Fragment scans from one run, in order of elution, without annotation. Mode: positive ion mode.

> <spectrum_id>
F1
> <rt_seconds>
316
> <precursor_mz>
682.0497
#mz  height
186.9773  50
186.9946  126
187.9971  75
188.9984  75
268.9954  1000
270.0012  795
270.0381  50
270.9996  610
272.0045  396
292.9594  50
293.9536  50
351.0087  126
352.0098  126
353.0018  126
353.0176  160
354.0058  100
374.9560  50
375.9689  50
432.9787  75
433.0050  273
433.0342  75
434.0085  339
435.0044  447
436.0103  590
436.0308  353
436.0660  50
517.0199  75
518.0205  100
END

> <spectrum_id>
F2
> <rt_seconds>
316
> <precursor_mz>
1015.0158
#mz  height
104.9919  109
186.9946  109
268.9977  452
284.9646  164
350.9981  109
432.9962  865
448.9778  299
514.9897  1000
530.9769  218
531.0060  164
597.0255  475
612.9695  164
613.0008  340
679.0184  834
694.9958  218
761.0001  413
761.0311  273
776.9963  218
843.0035  561
843.0648  304
858.9783  273
859.0359  164
924.9876  218
925.0175  499
940.9976  273
948.9847  218
1007.0351  218
1007.0930  164
END

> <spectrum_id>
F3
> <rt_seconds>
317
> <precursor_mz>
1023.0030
#mz  height
268.9839  91
269.0000  91
284.9717  91
433.0020  183
448.9897  244
514.9993  301
516.0075  91
530.9801  819
596.9500  91
596.9912  137
597.0289  229
611.0436  91
613.0078  488
613.0286  137
678.9781  183
679.0184  329
679.0513  183
694.9921  1000
695.0625  91
760.9691  91
761.0195  264
776.9806  673
842.9995  301
843.0240  261
858.9618  455
859.0030  634
940.9760  137
941.0018  183
END

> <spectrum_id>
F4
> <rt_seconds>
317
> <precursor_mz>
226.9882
#mz  height
62.9826  1000
END

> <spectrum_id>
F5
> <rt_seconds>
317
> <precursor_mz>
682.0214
#mz  height
104.9890  43
104.9977  43
106.9927  43
128.9503  87
186.9869  87
269.0070  1000
269.9989  787
270.1606  87
271.0020  417
272.0022  215
292.9643  87
293.9657  87
350.9929  87
351.0113  87
352.0098  130
352.9860  173
353.0018  87
354.0164  130
374.9724  87
432.9728  87
432.9992  232
433.9939  267
434.0320  130
434.9957  360
435.0250  313
436.0221  434
518.0173  173
518.0333  87
END

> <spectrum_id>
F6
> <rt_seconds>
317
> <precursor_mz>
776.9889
#mz  height
186.9831  43
202.9554  65
202.9694  43
202.9814  43
269.0023  289
284.9622  714
350.9850  43
351.0113  65
366.9746  179
367.0096  86
367.1092  43
432.9641  43
432.9875  234
448.9778  1000
515.0026  204
530.9802  452
612.9695  65
612.9974  43
END

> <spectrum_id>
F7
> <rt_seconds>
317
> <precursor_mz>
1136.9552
#mz  height
268.9862  91
269.0162  91
374.9724  91
432.9933  91
433.0284  183
456.9480  91
514.9930  365
515.0249  183
516.0012  183
538.9594  91
620.9660  183
620.9975  91
679.0148  183
702.9612  91
702.9835  183
761.0196  183
761.0467  183
808.9321  183
890.9203  274
890.9707  274
972.8816  183
972.9210  708
972.9649  539
973.0219  274
1054.9315  1000
1054.9772  831
1055.0228  274
1136.9598  365
END

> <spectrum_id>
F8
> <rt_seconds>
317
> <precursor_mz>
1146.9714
#mz  height
432.9962  59
490.9488  59
514.9866  59
597.0015  59
654.9366  59
654.9977  119
676.9365  119
818.9507  297
818.9909  237
819.0311  119
840.8956  178
840.9282  119
900.9309  119
922.9332  401
922.9630  418
923.0143  178
982.9270  178
982.9799  178
983.0195  178
983.0900  119
1004.8780  119
1004.9003  178
1004.9270  559
1064.9690  119
1065.0332  119
1086.8397  119
1086.8628  237
1086.9462  1000
END

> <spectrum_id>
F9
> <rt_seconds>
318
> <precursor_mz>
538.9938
#mz  height
128.9519  1000
292.9643  735
END

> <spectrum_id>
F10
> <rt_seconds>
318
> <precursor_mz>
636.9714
#mz  height
104.9934  532
128.9503  266
144.9186  139
160.0344  266
186.9908  532
226.9879  1000
249.0164  139
269.0001  722
292.9498  266
292.9691  139
308.9178  266
308.9425  139
308.9820  266
309.0042  139
309.0265  139
309.0611  139
390.9820  532
391.0209  266
412.0135  266
412.0306  405
413.0324  405
413.0552  405
494.0392  266
495.0267  266
512.8841  266
512.9191  405
594.9295  532
594.9672  405
END

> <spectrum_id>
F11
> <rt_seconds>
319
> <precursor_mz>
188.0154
#mz  height
72.0818  203
100.0733  101
104.9948  913
105.9979  1000
END

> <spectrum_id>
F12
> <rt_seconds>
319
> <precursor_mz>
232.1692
#mz  height
132.0743  63
133.0888  157
146.0577  94
160.0789  251
161.0797  986
232.1660  1000
END

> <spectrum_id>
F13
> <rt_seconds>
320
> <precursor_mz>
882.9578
#mz  height
186.9964  187
268.9883  613
390.9233  147
390.9650  147
391.0039  267
432.9872  427
456.9536  147
472.9425  240
472.9639  147
472.9884  427
473.0312  147
494.0170  187
494.0576  147
495.0263  147
514.9958  280
515.0213  187
538.9328  187
538.9622  240
554.9634  453
554.9799  453
555.0295  187
620.9480  307
620.9901  187
636.9366  1000
659.0314  240
702.9792  240
718.9482  760
800.9698  267
END

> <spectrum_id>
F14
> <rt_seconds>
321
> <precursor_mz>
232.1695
#mz  height
133.0871  150
146.0542  114
146.0678  114
160.0806  189
161.0849  1000
END

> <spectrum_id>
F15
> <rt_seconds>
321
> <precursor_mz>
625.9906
#mz  height
104.9890  486
134.0127  116
186.9926  627
244.9485  76
268.9977  1000
298.0199  413
298.0369  192
298.0587  116
326.0524  76
326.9360  116
326.9564  76
326.9665  152
350.9928  76
351.0086  76
408.9329  152
408.9641  373
430.9342  152
432.9990  116
433.0166  116
490.9611  398
490.9829  152
512.9062  76
512.9444  192
515.0056  116
515.0279  116
572.9365  116
572.9567  152
594.9396  323
END

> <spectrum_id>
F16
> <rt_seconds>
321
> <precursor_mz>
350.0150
#mz  height
156.0104  1000
186.9946  500
END

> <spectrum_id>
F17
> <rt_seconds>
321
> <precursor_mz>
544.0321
#mz  height
104.9919  278
128.9471  93
134.0127  463
186.9946  463
216.0214  278
244.9397  278
244.9507  93
268.9954  595
298.0344  1000
298.0514  185
326.9437  278
326.9589  93
408.9414  278
430.9225  93
462.2167  93
490.9549  370
512.9125  93
512.9539  93
END

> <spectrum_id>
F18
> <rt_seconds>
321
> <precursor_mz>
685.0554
#mz  height
186.9946  1000
269.0000  1000
274.0850  1000
327.9837  500
366.9745  500
439.0288  500
439.0966  500
439.1142  500
461.0302  1000
514.9992  500
521.0375  1000
521.0985  500
543.0054  1000
543.0251  1000
END

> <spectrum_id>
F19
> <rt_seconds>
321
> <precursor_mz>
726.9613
#mz  height
186.9907  76
268.9861  151
269.0000  227
284.9835  76
316.9292  378
351.0112  76
398.9044  450
399.1402  76
432.9873  151
433.0136  76
480.9062  712
480.9309  1000
562.8736  76
562.9136  514
562.9803  151
584.9563  76
585.0854  76
596.9842  76
620.9553  76
644.9022  76
644.9164  151
644.9521  227
END

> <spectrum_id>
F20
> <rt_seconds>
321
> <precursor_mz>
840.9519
#mz  height
186.9869  200
268.9908  600
269.0046  600
270.0058  200
433.0312  200
512.9030  200
512.9826  200
514.9865  200
515.9850  200
517.0038  200
590.9703  200
594.9225  600
594.9670  400
597.0254  200
676.9326  1000
676.9583  600
677.0057  200
677.0606  400
758.9468  400
END

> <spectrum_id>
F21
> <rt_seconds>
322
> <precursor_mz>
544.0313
#mz  height
104.9949  750
134.0210  1000
186.9928  1000
187.0101  500
216.0175  250
244.9663  500
268.9887  750
269.0210  500
298.0250  1000
326.9262  250
326.9491  250
326.9745  250
408.9532  250
430.9404  500
433.0170  250
END

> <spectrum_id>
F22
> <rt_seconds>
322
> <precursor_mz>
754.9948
#mz  height
262.9866  163
269.0095  163
344.9850  651
345.0007  488
366.9937  163
367.0314  163
426.9794  326
427.0026  326
433.0024  163
448.9691  163
448.9989  326
449.0227  163
508.9712  488
508.9934  1000
515.0061  163
530.9772  163
530.9967  651
531.0323  163
590.9914  163
613.0221  163
END

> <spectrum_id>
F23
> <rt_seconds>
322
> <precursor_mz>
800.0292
#mz  height
268.9841  159
269.0210  318
412.0251  159
412.0422  159
432.9995  318
433.0228  477
493.9927  159
494.0177  1000
494.0364  636
514.9902  159
553.9417  159
553.9913  159
576.0323  318
576.0526  318
657.9181  159
658.0262  318
666.0674  159
END

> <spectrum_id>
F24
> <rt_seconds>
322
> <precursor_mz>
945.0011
#mz  height
186.9947  347
268.9749  174
269.0095  347
284.9671  347
284.9837  347
351.0010  174
366.9587  174
432.9702  174
433.0024  1000
448.9632  521
448.9870  521
514.9774  174
514.9965  521
515.0189  347
530.9740  347
530.9935  174
531.0226  174
534.9675  174
596.9744  174
597.0088  347
612.9630  174
612.9873  174
616.9460  174
617.0646  347
679.0042  347
694.9927  347
761.0472  347
866.9501  347
END

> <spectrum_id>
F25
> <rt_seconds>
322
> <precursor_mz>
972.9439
#mz  height
268.9933  64
432.9878  64
480.9375  64
515.0061  255
515.0444  128
562.9042  128
562.9375  128
562.9675  128
597.0054  64
597.0259  64
644.8778  64
644.9313  571
645.0170  64
726.9175  714
726.9630  1000
767.9359  64
808.9446  912
808.9926  732
809.0286  64
849.9340  64
857.0073  64
866.9667  64
867.9890  64
890.9839  678
925.0182  64
972.9348  319
END

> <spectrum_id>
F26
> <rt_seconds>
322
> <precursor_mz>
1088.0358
#mz  height
268.9910  200
284.9742  200
432.9790  200
514.9902  400
515.0189  400
617.9901  200
618.0215  200
678.9859  200
699.9954  400
759.9544  200
760.0048  400
781.9912  400
841.9233  600
841.9763  600
863.9695  600
863.9984  1000
923.9202  600
924.0227  800
945.9792  400
946.0441  400
1005.9213  600
1005.9436  800
1005.9926  600
1006.0060  400
1006.0550  600
1027.9685  400
1028.0181  800
1028.0360  600
END

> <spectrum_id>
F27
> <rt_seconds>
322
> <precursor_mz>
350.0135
#mz  height
124.9322  81
128.9504  81
134.0242  81
142.9429  154
156.0159  1000
207.9932  81
208.0033  81
216.9872  235
238.9575  235
238.9749  154
350.0118  154
END

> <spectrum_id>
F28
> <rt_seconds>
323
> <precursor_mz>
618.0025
#mz  height
104.9877  98
120.9576  98
120.9700  98
128.9504  98
186.9870  286
187.0005  375
204.9765  98
268.9979  286
284.9600  98
284.9790  98
286.9775  98
290.0302  98
292.9500  188
292.9692  98
310.0403  188
311.9782  188
372.0016  1000
372.0260  188
372.0450  98
372.0748  98
372.1155  98
374.9808  188
375.9883  98
454.0003  750
456.9603  188
535.9918  188
536.0309  188
538.9630  188
END

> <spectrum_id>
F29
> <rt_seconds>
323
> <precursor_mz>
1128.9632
#mz  height
269.0002  110
432.9907  72
514.9997  183
621.0014  72
636.9659  72
678.9969  72
718.9718  110
784.9412  110
784.9924  110
800.8993  110
800.9510  186
866.9749  252
867.0080  183
882.9904  527
905.0359  110
948.9595  145
949.0114  217
949.0374  110
964.9346  1000
965.0000  483
1030.9623  145
1030.9802  183
1031.0435  145
1046.9464  531
1047.0510  179
1069.0411  110
1069.1239  110
1128.9481  110
END

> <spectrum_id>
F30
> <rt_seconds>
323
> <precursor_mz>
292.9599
#mz  height
84.9651  40
128.9567  1000
END

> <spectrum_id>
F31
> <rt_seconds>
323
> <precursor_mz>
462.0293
#mz  height
104.9948  400
128.9583  800
134.0210  1000
186.9928  400
268.9817  400
298.0201  400
298.0371  200
326.0577  200
341.0187  200
380.1166  200
432.1781  200
END

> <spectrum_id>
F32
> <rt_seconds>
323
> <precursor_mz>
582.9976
#mz  height
104.9934  157
128.9503  157
186.9928  392
254.9881  392
268.9979  1000
292.9644  78
350.9825  78
418.9711  78
432.9818  78
END

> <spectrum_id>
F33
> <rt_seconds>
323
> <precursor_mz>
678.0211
#mz  height
104.9920  184
128.9583  92
186.9966  276
268.9633  92
268.9817  92
268.9979  276
292.9451  184
292.9596  276
349.9907  184
371.9663  92
371.9988  92
374.9616  92
374.9780  92
432.0116  457
433.0110  92
453.9882  459
454.0062  184
497.9577  92
513.9924  92
514.0179  276
514.0306  92
535.9819  365
536.0015  1000
558.0768  92
594.9297  92
617.9829  184
618.0318  92
END

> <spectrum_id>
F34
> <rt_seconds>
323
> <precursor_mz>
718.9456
#mz  height
104.9891  154
160.0327  154
186.9966  309
268.9933  772
269.0094  154
292.9524  309
308.9402  1000
374.9453  154
390.9182  309
390.9349  154
390.9988  463
432.9847  154
433.0140  309
456.9422  154
456.9632  154
456.9902  154
472.9064  154
472.9248  154
472.9431  463
472.9645  154
472.9920  309
494.0238  309
495.0113  154
495.0582  309
515.0219  154
554.9474  154
594.9469  309
636.9515  154
END

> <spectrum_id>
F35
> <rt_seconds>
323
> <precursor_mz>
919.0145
#mz  height
268.9933  500
269.9944  250
292.9668  250
374.9535  250
432.9818  250
433.0081  500
448.9958  250
456.9602  250
508.9774  500
508.9996  1000
514.9964  250
531.0063  500
538.9367  500
538.9498  500
538.9628  500
590.9639  500
590.9947  750
591.0288  500
612.9872  750
613.0046  250
621.0083  500
672.9866  500
673.0122  250
673.0377  500
694.9739  500
695.0110  750
755.0038  500
858.9869  500
END

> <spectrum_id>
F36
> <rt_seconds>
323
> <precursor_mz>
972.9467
#mz  height
268.9933  194
432.9935  65
433.9912  65
515.0028  129
562.9040  65
562.9274  129
644.9562  322
644.9811  129
726.9553  490
749.1270  65
767.9358  65
808.8485  65
808.9324  1000
808.9684  559
849.9666  65
890.9291  435
890.9543  322
890.9669  344
END

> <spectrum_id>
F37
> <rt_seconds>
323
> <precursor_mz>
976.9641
#mz  height
186.9947  1000
268.9863  500
269.0048  1000
433.0081  500
515.0092  1000
679.0004  500
731.4633  500
812.9100  500
812.9982  500
813.0302  500
853.9492  1000
890.9333  500
895.0234  500
END

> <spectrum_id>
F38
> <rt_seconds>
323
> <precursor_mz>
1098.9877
#mz  height
268.9955  333
433.0052  667
770.9528  667
784.9725  667
852.9270  667
852.9434  333
852.9803  667
866.9499  333
867.0120  667
934.9514  667
934.9857  667
948.9376  333
948.9809  333
949.0155  333
1016.9327  333
1016.9775  1000
1017.0358  667
1030.9485  333
1030.9801  333
1098.9742  333
END

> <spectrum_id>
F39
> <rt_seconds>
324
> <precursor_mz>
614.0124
#mz  height
104.9977  250
120.9638  250
186.9966  250
202.9695  500
203.9677  250
269.0002  500
269.0186  500
270.0037  750
270.0198  500
284.9695  1000
285.9856  1000
286.0142  500
367.9957  250
432.9994  250
434.0117  250
449.9909  250
END

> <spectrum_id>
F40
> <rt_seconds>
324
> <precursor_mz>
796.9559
#mz  height
128.9520  250
186.9966  500
268.9909  1000
269.9875  250
284.9789  250
285.9714  250
292.9451  250
292.9716  500
408.9275  250
432.9964  250
490.9272  250
490.9428  250
514.9836  250
515.0123  500
572.9235  250
572.9638  250
572.9941  250
632.9362  250
654.9728  250
END

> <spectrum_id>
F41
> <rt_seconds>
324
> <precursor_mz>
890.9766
#mz  height
268.9955  156
398.9215  234
433.0169  156
480.8943  78
480.9282  78
480.9467  156
515.0092  234
562.9407  452
644.9454  1000
644.9740  232
693.0120  78
726.9401  991
726.9780  472
806.4205  78
808.9445  587
831.4202  78
845.9319  78
849.9625  78
857.0318  78
890.9669  234
END

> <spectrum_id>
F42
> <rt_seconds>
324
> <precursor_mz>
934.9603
#mz  height
292.9596  333
456.9512  333
514.9964  333
515.0315  333
524.9521  333
606.9519  667
606.9761  333
620.9348  333
620.9593  333
621.0188  333
679.9785  333
688.9266  667
688.9525  667
688.9745  333
689.0336  333
702.9316  333
702.9652  1000
710.0432  333
770.9020  333
770.9294  333
770.9449  333
784.9922  333
852.9434  333
852.9845  333
864.4072  333
934.9470  333
END

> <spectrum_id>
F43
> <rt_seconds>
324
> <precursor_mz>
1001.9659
#mz  height
104.9905  231
186.9870  347
187.0005  231
268.9863  1000
350.9851  231
351.0062  116
433.0023  463
433.0315  231
515.0028  231
673.9713  231
674.0005  116
674.0260  116
755.9540  231
755.9965  231
796.9590  463
796.9907  463
797.0225  231
837.9402  344
837.9768  661
838.0052  231
878.9236  344
878.9528  807
879.0361  347
919.9263  460
919.9647  576
919.9902  460
960.9792  231
961.0315  231
END

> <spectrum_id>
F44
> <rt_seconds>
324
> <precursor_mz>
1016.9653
#mz  height
514.9645  333
515.0251  667
524.9682  333
538.9694  333
688.9672  1000
702.9428  333
702.9838  667
770.9371  667
770.9684  667
770.9957  667
784.9528  1000
784.9961  667
785.0197  1000
852.9393  1000
852.9639  667
853.0009  1000
853.0255  333
866.9457  333
866.9996  667
934.8998  333
934.9556  1000
934.9814  667
935.0072  333
935.0416  333
948.9376  333
949.0285  667
END

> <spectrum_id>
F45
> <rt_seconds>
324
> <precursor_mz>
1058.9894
#mz  height
268.9933  1000
270.0060  200
432.9906  400
433.0227  400
448.9750  200
515.0123  400
515.0283  200
572.0728  200
596.9743  200
597.0224  200
649.0130  200
730.9997  200
731.0263  400
731.0529  200
812.9301  400
812.9621  200
813.0262  600
853.9369  200
854.0149  400
854.4667  200
894.9351  600
894.9771  200
895.0023  400
895.0696  400
935.9484  400
936.0087  600
976.9362  400
976.9757  400
END

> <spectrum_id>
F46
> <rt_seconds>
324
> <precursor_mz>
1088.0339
#mz  height
268.9909  181
269.0048  181
432.9935  181
433.0198  362
448.9601  181
515.0123  362
782.0146  362
841.9232  362
841.9598  543
842.0536  362
863.9693  543
863.9982  543
864.0271  543
864.0684  362
923.8815  362
923.9456  724
923.9840  724
924.0310  543
924.0652  543
945.9704  362
946.0352  362
1005.9656  1000
1006.0057  724
1006.0369  543
1006.0860  362
1027.9637  362
1088.0217  543
1088.0496  362
END

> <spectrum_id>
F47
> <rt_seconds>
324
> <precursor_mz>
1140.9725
#mz  height
186.9870  667
268.9886  333
432.9994  667
515.0123  1000
515.0283  333
596.9880  333
597.0292  667
679.0187  1000
894.9561  667
894.9729  333
894.9981  333
935.9484  333
948.9679  333
976.9406  1000
976.9844  667
977.0196  1000
977.0372  333
977.0943  333
977.4589  333
1018.0353  333
1020.8530  333
1020.9249  333
1028.9462  333
1028.9912  333
1058.9020  333
1059.0437  667
1080.9554  333
1125.0088  333
END

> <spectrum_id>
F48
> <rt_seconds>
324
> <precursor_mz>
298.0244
#mz  height
134.0130  1000
157.0217  667
END

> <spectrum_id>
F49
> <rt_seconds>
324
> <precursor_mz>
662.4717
#mz  height
104.9893  1000
128.9410  177
128.9506  177
128.9633  266
186.9911  665
234.9131  89
251.9593  89
269.0052  928
270.0018  266
292.9601  354
292.9793  177
293.9615  89
316.9175  177
374.9704  177
398.9194  177
433.0030  177
456.9399  89
456.9970  89
480.9197  354
480.9382  443
480.9659  177
520.1442  177
538.9865  177
562.9183  354
563.9356  177
644.9358  441
645.9247  266
645.9426  177
END

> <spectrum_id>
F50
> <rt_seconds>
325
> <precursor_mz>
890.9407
#mz  height
186.9911  59
268.9891  238
269.9949  59
292.9408  59
398.8969  119
398.9194  119
398.9278  59
432.9796  59
480.9228  297
480.9474  178
480.9598  59
515.0036  59
538.9800  178
562.8949  119
562.9349  439
620.9603  178
620.9953  119
621.0128  59
644.9358  834
685.9177  59
702.9328  59
702.9589  119
702.9999  119
726.9526  1000
767.9370  297
808.9098  976
808.9418  406
808.9737  295
END

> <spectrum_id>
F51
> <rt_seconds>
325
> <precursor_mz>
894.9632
#mz  height
186.9969  500
268.9983  1000
350.9857  250
432.9708  250
567.0266  250
649.0391  250
726.9641  250
730.9553  250
730.9819  250
731.0161  250
731.2935  250
771.9376  250
782.8964  250
864.9044  250
END

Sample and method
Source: Homo sapiens
Acquired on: ABI Sciex 6600 TripleTOF
Material: Cultured cells
Strain: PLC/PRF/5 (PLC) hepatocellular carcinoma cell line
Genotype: wild type
Run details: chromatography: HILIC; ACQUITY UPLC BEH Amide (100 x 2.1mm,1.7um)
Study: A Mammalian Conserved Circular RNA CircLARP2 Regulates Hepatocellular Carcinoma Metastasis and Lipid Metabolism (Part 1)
